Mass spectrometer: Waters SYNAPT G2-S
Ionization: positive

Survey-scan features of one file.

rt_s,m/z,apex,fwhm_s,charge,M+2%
288,285.112,5.7e2,5,-,-
288,137.096,2.6e2,5,-,-
289,200.128,5.0e3,5,1,-
289,125.096,1.2e3,5,-,-
289,238.076,9.9e2,5,-,-
289,222.110,9.3e2,4,-,-
289,298.107,7.0e2,4,-,-
289,437.105,6.9e2,4,-,-
289,408.128,3.7e2,5,-,-
289,161.096,2.6e2,14,-,-
290,268.160,2.7e2,7,-,-
291,149.060,1.4e3,7,-,-
291,447.091,4.0e2,11,-,-
292,407.169,4.5e2,14,-,-
292,189.091,4.2e2,7,-,-
292,200.074,2.6e2,6,-,-
292,174.092,2.5e2,5,-,-
293,286.201,9.6e2,7,-,-
293,295.153,5.5e2,8,-,-
293,234.149,2.6e2,12,-,-
294,226.053,2.3e3,4,-,-
294,309.130,6.3e2,4,-,-
294,113.964,4.9e2,13,-,-
295,473.231,7.8e2,4,-,-
295,1002.970,2.9e2,5,-,-
296,417.155,1.9e3,5,-,-
296,475.122,1.6e3,5,1,-
296,233.120,5.5e2,5,-,-
296,433.126,3.5e2,4,-,-
298,299.091,9.0e2,5,-,-
298,182.118,6.4e2,5,-,-
298,1045.985,5.2e2,5,-,-
298,268.154,2.7e2,6,-,-
299,463.183,2.0e3,5,-,-
299,232.094,1.7e3,5,-,-
299,164.107,1.3e3,5,-,-
300,150.092,9.8e2,5,-,-
300,411.163,6.0e2,4,-,-
300,153.055,4.4e2,5,-,-
301,194.118,7.5e2,5,-,-
301,527.049,4.8e2,7,-,-
302,440.248,3.4e3,5,-,-
302,445.204,3.1e3,5,-,-
302,251.161,1.9e3,6,-,-
302,295.102,1.5e3,4,-,-
303,200.128,2.8e3,4,-,-
305,396.237,2.0e3,4,-,-
305,267.156,1.2e3,4,-,-
309,225.110,4.2e3,5,-,-
337,177.164,2.9e3,8,-,-
343,278.136,2.9e3,3,-,-
344,266.136,3.9e3,5,-,-
346,344.152,4.9e3,4,-,-
346,109.101,1.5e3,4,-,-
350,1172.700,7.2e3,6,-,-
350,982.752,7.1e3,8,-,-
350,1167.266,6.7e3,7,-,-
350,1167.514,6.0e3,8,-,-
350,984.068,5.8e3,8,-,-
350,1096.436,4.6e3,8,-,-
351,1168.140,7.4e3,7,2,-
351,935.163,7.3e3,5,-,-
351,935.110,5.2e3,4,-,-
352,1168.189,7.0e3,7,3,-
352,1098.717,7.0e3,5,-,-
352,1035.680,6.6e3,5,-,-
352,1045.846,5.8e3,8,-,-
352,1035.981,4.7e3,8,-,-
353,891.250,7.5e3,5,-,-
353,1037.462,7.1e3,6,-,-
353,1107.485,6.4e3,9,-,-
353,1167.763,5.5e3,5,-,-
353,1175.329,4.8e3,5,-,-
353,1109.252,4.2e3,9,-,-
355,1098.425,6.6e3,10,-,-
355,1176.702,6.5e3,9,2,-
355,1102.366,6.3e3,8,-,-
355,1107.543,5.8e3,10,-,-
355,1175.448,5.8e3,7,-,-
355,1046.015,5.6e3,11,-,-
357,1176.768,6.7e3,12,-,-
357,1046.852,6.0e3,13,-,-
369,982.374,6.6e3,5,-,-
370,1101.539,5.1e3,7,-,-
370,1050.694,4.8e3,6,-,-
370,1097.599,3.6e3,15,-,-
370,1040.678,2.1e3,5,-,-
371,1112.556,6.2e3,9,-,-
373,1166.327,6.5e3,7,-,-
373,1166.511,4.2e3,7,-,-
373,1040.735,2.1e3,5,-,-
373,1040.004,1.8e3,8,-,-
374,1101.186,6.2e3,8,-,-
376,1036.834,7.6e3,6,-,-
376,1170.331,6.7e3,4,-,-
376,1036.895,6.2e3,4,-,-
376,1166.624,4.2e3,11,-,-
376,1112.079,3.8e3,12,-,-
377,985.963,5.6e3,5,-,-
377,351.214,2.9e3,4,-,-
377,1101.120,1.4e3,7,-,-
379,1100.650,5.8e3,4,-,-
380,1169.754,1.3e3,15,-,-
381,1040.397,6.8e3,5,-,-
381,1097.430,1.5e3,12,-,-
382,1169.952,1.9e3,6,-,-
382,985.431,1.4e3,10,-,-
383,1168.635,1.2e3,5,-,-
384,1112.440,7.0e3,10,-,-
384,1181.953,7.0e3,4,-,-
384,1100.478,6.8e3,9,-,-
384,1101.959,5.1e3,5,-,-
384,1181.829,4.5e3,6,-,-
384,237.149,4.1e3,5,-,-
385,1101.835,6.4e3,4,-,-
385,1100.893,4.6e3,5,3,-
385,1166.011,2.6e3,5,-,-
385,985.486,2.0e3,12,-,-
386,1036.685,7.4e3,7,-,-
386,1040.668,7.2e3,5,-,-
386,1100.375,6.0e3,7,-,-
386,1170.270,5.5e3,7,-,-
386,1181.708,5.0e3,10,-,-
386,982.377,1.5e3,15,-,-
387,982.170,1.5e3,11,-,-
389,1166.334,3.9e3,10,-,-
389,1112.600,2.2e3,14,-,-
390,1036.673,6.6e3,9,2,-
390,462.267,3.5e3,7,-,-
390,480.277,1.8e3,8,-,-
390,1181.900,1.6e3,10,-,-
390,1101.183,1.3e3,12,-,-
391,269.081,7.6e3,3,-,-
392,1188.168,7.2e3,7,-,-
392,1169.566,6.8e3,4,2,-
392,1169.208,4.7e3,4,-,-
392,1036.567,2.6e3,10,-,-
394,984.748,5.5e3,7,1,-
394,1036.730,5.2e3,7,-,-
394,1050.577,4.7e3,5,-,-
394,1181.576,2.1e3,17,-,-
394,984.635,1.4e3,10,-,-
395,1169.009,5.1e3,6,-,-
395,1166.135,5.0e3,6,-,-
395,1166.197,4.4e3,13,-,-
395,1100.420,2.5e3,20,-,-
396,1169.451,7.6e3,4,-,-
396,1166.566,6.6e3,8,-,-
396,1169.249,6.2e3,8,-,-
396,1169.940,4.9e3,7,-,-
396,984.795,1.4e3,23,-,-
396,1050.403,9.0e2,14,-,-
397,1165.945,3.6e3,5,-,-
397,1168.320,2.0e3,6,-,-
397,1040.008,1.1e3,18,3,-
398,1036.896,1.6e3,15,-,-
398,1036.676,1.6e3,24,-,-
398,985.583,1.6e3,14,-,-
398,1100.962,1.5e3,7,-,-
398,1040.514,1.4e3,16,-,-
398,1037.013,1.4e3,16,-,-
399,982.326,5.3e3,6,-,-
399,982.534,4.1e3,4,-,-
399,1039.345,1.7e3,19,-,-
399,1098.069,1.4e3,22,-,-
399,1169.885,1.4e3,20,-,-
399,1181.819,1.3e3,9,-,-
399,1102.009,1.2e3,10,-,-
399,1050.627,9.3e2,12,-,-
399,1168.896,8.3e2,10,-,-
400,1170.076,2.4e3,9,2,-
400,1181.886,2.0e3,14,-,-
400,1036.917,1.6e3,5,-,-
400,1170.637,1.6e3,6,-,-
401,1101.595,7.4e3,8,-,-
401,1101.420,7.1e3,4,-,-
401,1097.609,6.9e3,4,-,-
401,985.591,2.8e3,5,-,-
401,1166.635,1.2e3,17,-,-
402,1169.195,2.7e3,10,-,-
402,1170.266,2.1e3,26,-,-
402,985.851,2.0e3,10,-,-
402,1039.679,1.9e3,6,-,-
402,1101.193,1.5e3,21,-,-
402,936.354,1.4e3,10,-,-
402,1101.441,1.3e3,12,-,-
402,982.167,1.0e3,13,-,-
402,1181.835,9.2e2,22,-,-
402,1169.758,7.3e2,11,-,-
403,1169.505,1.3e3,11,-,-
403,1039.117,1.1e3,12,-,-
403,984.851,8.8e2,5,-,-
403,1197.237,6.0e2,9,-,-
405,1181.900,2.5e3,10,-,-
405,1040.348,2.3e3,21,-,-
405,1169.330,2.2e3,7,-,-
405,985.534,1.8e3,18,-,-
405,1040.122,1.4e3,13,2,-
405,1112.484,1.4e3,14,-,-
405,1039.732,1.4e3,10,-,-
405,1181.962,1.3e3,22,-,-
405,1181.711,1.3e3,21,-,-
405,1101.064,1.2e3,11,-,-
405,936.255,1.2e3,7,-,-
405,1036.562,1.2e3,18,3,-
405,986.017,7.8e2,7,-,-
406,1097.893,1.9e3,23,-,-
406,1101.843,1.4e3,14,-,-
406,933.358,1.0e3,9,-,-
406,985.376,1.0e3,10,-,-
407,1170.006,1.6e3,14,3,-
407,353.229,1.5e3,8,-,-
407,1168.695,8.0e2,11,-,-
408,1040.392,1.6e3,12,-,-
408,1169.394,1.6e3,14,-,-
408,1039.385,6.2e2,9,-,-
409,1101.600,1.8e3,6,-,-
409,1169.572,1.5e3,15,-,-
409,1169.311,9.6e2,7,-,-
409,985.691,9.6e2,12,-,-
409,982.483,6.8e2,19,-,-
410,1112.303,6.7e3,6,-,-
410,1097.945,6.6e3,4,-,-
410,1169.139,5.4e3,4,-,-
410,1100.768,5.4e3,7,1,-
410,1169.272,4.0e3,5,-,-
410,1166.150,2.0e3,14,-,-
410,1166.525,1.1e3,12,-,-
410,279.093,5.5e2,7,-,-
411,1039.401,1.3e3,15,-,-
411,1182.021,1.1e3,10,-,-
411,984.640,9.6e2,11,-,-
411,237.148,9.5e2,8,-,-
412,1100.598,1.3e3,12,-,-
412,1101.828,1.2e3,11,-,-
413,1169.203,1.5e3,16,-,-
413,982.213,9.2e2,7,-,-
414,1170.147,1.7e3,14,-,-
414,1166.076,1.5e3,27,-,-
414,1112.198,1.3e3,5,-,-
415,1169.447,1.3e3,12,-,-
415,1169.380,9.6e2,10,-,-
417,1100.419,1.1e3,12,1,-
417,1170.562,7.0e2,10,-,-
417,1037.067,6.6e2,10,-,-
418,1170.762,5.4e2,14,-,-
419,1040.623,1.3e3,12,-,-
419,1170.032,1.1e3,9,-,-
420,1169.139,1.3e3,6,-,-
420,982.385,8.1e2,8,-,-
420,1170.700,7.2e2,17,-,-
420,1112.075,5.6e2,12,-,-
421,285.075,1.5e3,6,-,-
421,1101.673,8.2e2,10,-,-
421,1097.955,7.1e2,17,-,-
421,1169.946,7.0e2,7,-,-
421,1039.844,5.8e2,11,-,-
422,1166.200,1.5e3,7,-,-
423,1040.463,4.0e2,8,-,-
424,1036.570,6.8e2,5,-,-
425,1069.557,7.6e3,4,1,-
425,1091.536,1.1e3,4,-,-
425,1169.505,9.9e2,6,-,-
425,1181.645,6.8e2,11,-,-
425,1101.121,4.8e2,6,1,-
427,1170.582,8.9e2,17,-,-
427,1100.895,8.6e2,8,-,-
427,1166.276,8.2e2,14,-,-
427,1050.795,4.3e2,5,-,-
429,972.477,7.3e2,19,-,-
429,1100.469,5.4e2,10,-,-
429,1170.322,5.0e2,8,-,-
429,1036.676,4.8e2,11,-,-
429,1112.013,4.1e2,8,-,-
430,329.173,1.4e3,3,-,-
430,464.283,1.1e3,8,-,-
430,1166.259,7.1e2,4,-,-
430,144.992,5.6e2,19,-,-
430,1170.007,5.4e2,6,-,-
430,1040.566,4.9e2,9,-,-
430,125.986,2.9e2,15,-,-
431,335.219,1.0e3,8,-,-
431,1182.159,5.4e2,16,-,-
431,1102.022,4.4e2,8,-,-
431,439.209,3.1e2,5,-,-
432,376.259,6.5e3,3,-,-
432,423.235,8.0e2,7,-,-
432,1170.637,3.8e2,14,-,-
433,1166.642,6.9e2,10,-,-
434,346.168,6.5e3,8,1,7
434,368.151,7.5e2,9,-,-
434,214.253,4.9e2,3,-,-
435,179.143,1.5e3,8,1,-
435,384.115,5.7e2,6,-,-
435,1170.202,4.6e2,10,-,-
435,330.175,3.4e2,7,-,-
435,1101.773,2.9e2,13,-,-
436,228.270,8.3e2,5,-,-
436,333.204,5.6e2,8,-,-
437,1101.424,5.8e2,7,-,-
437,293.172,3.3e2,7,-,-
437,267.160,3.1e2,10,-,-
439,973.479,4.5e2,20,-,-
439,1040.787,4.4e2,7,-,-
441,357.206,1.8e3,4,-,-
441,371.258,2.7e2,5,-,-
442,336.251,3.3e2,18,-,-
443,219.138,5.5e2,9,-,-
443,990.486,4.5e2,5,1,-
444,437.193,7.5e3,3,-,-
444,350.253,1.0e3,5,1,17
445,279.232,1.2e3,4,-,-
446,972.487,5.5e2,17,-,-
446,357.169,3.0e2,6,-,-
448,348.325,3.7e2,4,-,-
449,293.209,2.6e2,16,-,-
451,268.263,5.9e3,5,-,-
452,353.210,5.3e2,6,-,-
452,995.427,3.2e2,6,-,-
454,346.310,1.3e3,7,-,-
454,105.034,2.9e2,6,-,-
455,307.188,1.6e3,7,1,-
455,249.184,2.9e2,11,-,-
456,435.198,1.6e3,3,-,-
456,350.255,9.5e2,13,-,-
456,812.444,4.8e2,11,1,-
456,323.161,4.6e2,6,-,-
456,451.173,3.7e2,3,-,-
458,103.076,6.3e3,3,-,-
458,175.133,5.5e3,3,-,-
458,357.169,4.0e2,11,1,-
458,237.148,2.6e2,7,-,-
459,802.398,3.5e3,3,-,-
459,542.323,2.9e3,5,-,-
460,494.320,8.2e2,3,-,-
460,228.269,4.5e2,3,-,-
462,976.500,7.9e2,20,-,-
462,277.216,6.9e2,5,-,-
462,374.276,4.8e2,13,-,-
463,355.263,2.0e3,13,1,-
463,979.447,5.4e2,25,-,-
463,249.181,3.0e2,10,-,-
464,732.547,7.0e2,4,-,-
464,242.285,4.4e2,5,-,-
465,974.494,3.6e3,26,1,15
465,373.273,1.6e3,10,1,-
465,413.265,5.8e2,18,-,-
465,350.206,3.0e2,6,-,-
466,823.313,3.8e3,3,1,-
466,839.288,3.1e3,3,1,-
466,818.358,2.1e3,3,1,-
466,104.108,4.0e2,3,-,-
466,972.466,2.5e2,5,-,-
467,279.231,6.8e2,7,-,-
467,334.235,4.6e2,11,-,-
467,980.449,3.4e2,18,1,-
468,391.244,3.3e2,6,-,-
470,337.274,4.1e3,5,1,-
470,439.356,3.8e2,16,-,-
471,839.280,2.7e2,14,-,-
473,526.291,5.2e3,5,-,-
473,327.078,1.9e3,4,-,-
473,103.956,3.1e2,4,-,-
474,480.345,2.3e3,3,-,-
474,263.237,9.6e2,6,-,-
474,245.226,7.2e2,5,-,-
474,435.210,6.2e2,4,-,-
474,570.347,4.5e2,3,-,-
474,813.442,3.4e2,12,-,-
474,376.357,3.3e2,5,-,-
475,318.240,2.9e3,4,-,-
475,494.322,5.1e2,5,-,-
475,355.282,3.5e2,8,-,-
476,544.339,6.8e3,5,-,-
476,337.274,3.4e3,3,1,-
476,144.102,1.2e3,4,-,-
476,461.284,9.7e2,6,-,-
476,314.284,8.7e2,3,-,-
476,790.586,7.4e2,4,-,-
476,334.214,5.7e2,13,-,-
476,561.281,3.1e2,5,-,-
476,546.344,2.8e2,3,-,-
476,217.105,2.7e2,10,-,-
477,502.328,4.6e3,4,-,-
477,104.107,2.8e3,4,-,-
477,184.073,1.7e3,4,-,-
477,289.154,1.4e3,4,-,-
477,521.175,3.1e2,5,-,-
478,445.261,3.4e2,7,-,-
478,319.223,2.8e2,27,-,-
478,261.222,2.5e2,13,-,-
479,374.342,7.6e2,6,-,-
479,279.232,6.2e2,5,-,-
479,579.294,4.5e2,11,-,-
479,296.259,3.4e2,7,-,-
479,263.198,3.0e2,9,-,-
480,318.241,1.3e3,11,-,-
481,413.267,1.0e3,4,1,-
481,119.086,4.3e2,5,-,-
482,212.236,5.1e2,4,-,-
